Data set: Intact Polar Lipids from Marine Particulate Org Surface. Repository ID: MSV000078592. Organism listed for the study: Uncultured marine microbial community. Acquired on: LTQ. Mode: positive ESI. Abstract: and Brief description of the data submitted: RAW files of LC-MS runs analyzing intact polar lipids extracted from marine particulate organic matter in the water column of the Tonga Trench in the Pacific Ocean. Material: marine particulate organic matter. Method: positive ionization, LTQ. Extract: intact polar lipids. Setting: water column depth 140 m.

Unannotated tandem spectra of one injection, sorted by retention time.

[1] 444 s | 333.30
104.9630	13.8
117.0583	13.0
118.9784	24.6
121.0288	22.9
131.0486	12.0
132.9790	21.9
145.0074	20.9
159.1097	32.1
161.0606	53.7
171.1468	26.4
173.1068	16.7
175.1750	13.0
185.0145	19.0
199.0077	15.8
213.1540	11.6
241.1019	100.0
259.2268	19.8
315.1331	11.5

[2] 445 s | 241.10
117.0392	12.7
119.0178	11.6
121.0876	8.1
131.0093	28.0
133.0614	23.5
143.1516	11.3
144.9820	41.8
147.0556	12.3
157.0513	53.6
159.1175	72.3
160.9982	13.0
171.0402	96.0
173.1230	55.0
175.2000	9.0
185.1190	100.0
198.0844	10.8
199.0809	94.1
213.1413	63.6

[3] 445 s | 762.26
305.2861	6.2
307.2246	4.4
309.2342	22.6
331.2371	3.2
333.1860	8.9
335.2241	48.4
337.3322	7.7
473.4688	3.8
491.4582	10.1
509.3932	3.2
565.4500	21.9
581.3798	7.1
582.5804	12.0
583.4718	100.0
726.5926	4.1
727.3531	12.7
743.4091	3.2
745.1366	4.6

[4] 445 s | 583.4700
187.1765	7.6
211.0853	8.8
229.2084	11.6
230.9126	8.6
257.2191	8.4
293.3236	7.7
309.1857	18.7
335.2474	16.5
455.3578	9.4
459.4271	10.2
472.6595	10.8
473.4172	18.5
491.4154	73.5
509.4992	26.1
513.3877	8.8
547.3436	8.4
564.3290	16.8
565.4415	100.0

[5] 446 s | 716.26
283.0838	15.9
284.1794	7.0
285.2857	26.0
309.1999	25.5
310.2951	11.4
311.3715	4.0
517.4377	15.3
518.4055	70.8
519.4818	7.2
535.5216	37.9
536.3925	100.0
537.2923	13.6
680.2675	13.2
681.3115	3.9
696.9487	7.5
697.9831	16.3

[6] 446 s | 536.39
283.2759	3.1
309.2097	5.4
310.2596	5.4
426.3947	5.8
443.4250	11.0
444.3726	28.6
461.4791	6.1
462.3262	12.1
500.2750	3.3
517.3533	21.8
518.4874	100.0

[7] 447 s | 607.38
213.1850	6.8
239.1205	10.5
241.2176	11.4
255.1592	7.9
257.1061	14.7
259.2386	8.2
305.1516	8.2
323.2342	6.6
331.1746	19.3
333.2094	42.6
335.2590	16.5
497.2846	21.9
515.3226	55.7
533.2961	21.2
547.2502	10.0
548.1988	6.8
589.3937	100.0
590.3174	9.5

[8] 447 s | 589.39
251.2479	8.9
261.1598	9.5
279.2553	9.2
323.2512	10.2
333.3214	9.3
359.2696	10.1
385.2902	10.9
401.2772	13.3
405.4514	8.7
409.4323	15.9
455.4872	9.4
457.1641	12.9
497.3915	93.7
515.4990	100.0
533.4626	61.2
553.3904	24.3
570.4521	21.5
571.4181	61.0

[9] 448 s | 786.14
239.1950	4.3
241.2466	5.9
257.1668	5.8
259.1613	3.6
305.1719	9.0
331.2131	17.1
333.1886	67.0
335.2528	8.1
359.3081	7.3
495.3325	4.0
497.3749	4.6
515.3818	9.6
589.5151	17.0
606.8311	9.4
607.5346	100.0
733.3776	3.1
751.2942	17.9
769.1786	8.1

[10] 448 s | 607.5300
239.2524	17.7
241.1509	17.2
243.1704	14.9
255.2365	19.6
257.1849	22.9
259.2459	21.9
331.3641	33.3
333.1841	60.3
335.3552	21.6
433.3562	12.4
455.1675	11.7
497.4163	37.0
509.2170	11.5
515.4813	83.1
533.4922	36.5
551.3538	13.4
565.4954	14.0
589.4042	100.0

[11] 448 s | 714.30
283.2337	20.4
309.2851	33.9
516.5936	6.2
517.3966	86.5
533.5107	5.2
534.4965	27.3
535.3102	100.0
579.3218	4.8
597.4631	7.9
679.3754	14.5
695.4048	11.0
696.5409	14.7
697.3066	5.1

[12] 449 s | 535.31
283.2830	11.2
309.2484	9.1
349.1602	3.7
443.4108	39.8
460.8022	3.1
461.4792	9.8
499.3937	5.1
516.8289	18.3
517.5246	100.0

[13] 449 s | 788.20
241.2221	5.1
305.2481	11.5
331.2562	10.6
332.1887	8.1
333.2287	65.5
334.2477	26.9
335.2705	6.9
359.2427	6.2
516.4272	7.2
589.4399	8.3
590.5329	12.1
607.4308	63.6
608.4100	100.0
609.3989	5.0
751.4405	14.0
752.3958	17.4
769.0084	7.9
769.7590	5.1

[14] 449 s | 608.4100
239.2083	24.2
241.1589	25.0
257.1877	20.6
283.0965	15.4
331.1709	27.9
333.2371	52.3
334.2407	22.1
335.2852	25.9
405.4440	15.9
428.5113	16.4
497.4114	35.4
498.3947	22.6
515.4238	84.8
516.4062	80.3
533.3080	33.8
564.9735	17.6
589.4037	91.0
590.4468	100.0

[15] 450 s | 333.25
105.0233	12.5
116.9941	11.4
118.9923	23.8
121.0812	24.0
131.0235	12.1
133.0535	21.1
145.0485	19.6
159.0414	28.7
161.0203	54.2
170.9894	31.7
173.1476	19.3
175.1517	14.7
185.1275	17.4
199.0802	13.3
213.1033	11.2
241.1551	100.0
259.1899	21.8
315.1778	11.0

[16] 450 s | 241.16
109.1115	7.4
117.0580	10.1
121.0330	10.1
131.0584	24.4
133.0062	21.3
143.0824	14.6
145.0764	43.0
147.1349	14.9
157.0324	16.8
159.1363	55.7
161.1513	11.5
170.1964	7.6
171.0826	86.5
173.1299	36.9
175.1293	9.1
185.0299	100.0
199.1283	86.6
213.2059	48.4

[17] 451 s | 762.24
305.1815	15.1
307.1823	8.8
309.1425	22.0
331.2536	5.6
333.2194	20.1
334.3124	8.2
335.2269	51.0
337.3463	6.2
491.4682	9.7
563.3376	7.2
565.4516	24.1
581.3546	34.6
582.3661	23.2
583.4886	100.0
725.3206	8.1
727.4362	13.5
743.1262	12.1
745.0944	5.5

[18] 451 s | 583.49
255.2030	8.7
297.2087	8.1
305.0348	7.9
307.2067	9.2
309.3068	12.7
335.3281	21.9
337.2956	9.1
379.2097	11.2
407.4185	10.6
472.7452	8.7
473.4457	37.9
489.7798	7.7
490.6500	20.6
491.4956	72.2
509.4803	17.8
547.4814	9.4
564.7127	19.3
565.4304	100.0

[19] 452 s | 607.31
239.0724	11.9
241.2048	14.8
255.2368	9.1
257.2002	17.3
259.0301	12.4
331.3041	15.1
333.2235	42.2
335.2100	18.7
431.3918	7.6
497.2548	26.3
515.3801	61.2
523.3406	9.2
533.4492	20.3
547.2410	16.2
548.2880	8.8
579.4024	8.9
588.6246	18.9
589.3911	100.0

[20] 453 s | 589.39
259.2565	9.8
276.9274	11.3
333.0713	10.2
347.3314	9.2
357.2102	12.1
359.1134	15.0
415.1851	13.2
417.2181	10.3
479.4020	24.0
497.4893	61.9
505.3320	11.4
515.3652	100.0
529.2790	14.7
533.4022	50.3
543.5438	9.6
557.2343	12.2
570.4266	26.0
571.4175	41.0

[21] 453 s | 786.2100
239.1614	3.9
241.2364	5.4
257.1887	4.1
259.2001	4.4
305.1783	7.2
331.2458	16.6
333.1840	71.8
335.2880	7.3
359.1945	5.7
497.3781	5.1
515.3738	9.2
589.5067	15.7
606.8262	10.0
607.4439	100.0
751.4254	16.3
769.3001	6.4

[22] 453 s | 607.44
171.0634	10.6
173.1677	10.8
237.0736	10.5
239.2292	13.7
241.1855	13.0
255.1939	16.1
257.1864	21.0
258.9947	15.4
331.2447	21.8
333.2898	48.3
335.1656	21.2
359.3213	12.4
405.3333	11.7
497.4261	25.9
515.4460	62.4
523.3244	10.5
533.4644	27.6
589.4214	100.0

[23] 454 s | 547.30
501.2432	4.2
503.3384	3.2
519.2746	9.4
520.2507	3.8
528.4398	13.9
529.2087	100.0
530.1839	38.2

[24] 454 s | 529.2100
457.2097	14.1
458.2321	5.9
472.2114	8.0
473.2557	8.5
484.2031	3.7
485.2171	18.6
486.1828	33.1
487.3164	9.5
499.1861	6.1
500.3035	22.0
501.2188	100.0
502.3244	36.6
511.3029	3.9
513.3937	8.0
514.2062	41.7
515.2022	15.2
529.2034	5.5

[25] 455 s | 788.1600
241.2344	6.8
305.2761	8.1
331.2197	14.8
333.2565	83.2
334.2005	24.9
335.2836	9.9
359.1936	6.6
515.4331	8.3
516.5419	6.1
589.4165	13.5
590.4606	9.4
607.3929	100.0
608.4213	66.3
751.2711	20.5
752.4614	12.1
768.7429	9.5
769.3743	12.1
770.3544	5.6

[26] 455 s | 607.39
211.2360	17.3
213.2460	19.3
239.1989	17.3
241.2001	24.3
257.0864	22.5
259.2580	24.6
267.0876	29.4
331.0632	28.6
333.2608	90.0
335.2916	19.8
349.2271	26.9
487.2703	19.3
497.3379	30.0
515.2993	100.0
516.4962	54.7
533.3843	17.8
589.3462	88.7
590.4473	81.1

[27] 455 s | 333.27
105.0603	11.4
116.9818	12.1
119.0363	20.0
121.0835	22.3
131.1066	11.4
133.1216	15.8
145.0126	18.3
147.0357	10.2
149.1094	10.6
159.0381	27.3
161.0302	54.5
171.0890	28.2
173.1063	21.4
175.0779	13.8
185.1105	19.8
199.1525	13.7
241.1435	100.0
259.1559	17.4

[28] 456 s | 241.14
104.8959	10.6
116.9736	11.2
121.0730	11.9
129.0125	17.6
130.9948	13.9
133.1156	16.8
134.9830	8.7
143.0158	10.7
145.0646	48.5
147.0732	10.4
157.0657	16.1
158.9705	72.4
161.1584	20.4
171.1241	100.0
173.1240	40.8
185.0841	89.7
199.1735	63.5
213.0947	66.9

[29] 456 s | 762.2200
305.1920	12.9
306.2087	4.0
307.1801	7.6
309.2629	24.0
333.2461	20.5
334.2866	5.1
335.2396	48.7
337.3766	8.0
491.3465	12.9
565.4148	22.6
581.4963	22.1
582.5432	23.5
583.4016	100.0
725.2410	5.4
726.4970	4.0
727.4697	10.4
743.3832	5.1
744.3198	4.3

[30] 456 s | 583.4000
229.0939	9.6
231.2224	6.6
293.1666	7.5
309.2783	23.0
335.2151	11.2
349.2310	7.5
353.2526	6.9
375.2903	8.2
387.2767	7.0
461.4825	6.4
473.3992	22.5
490.4369	12.3
491.3228	64.1
509.4023	16.0
527.5738	10.3
547.4506	10.2
564.3187	11.3
565.3911	100.0
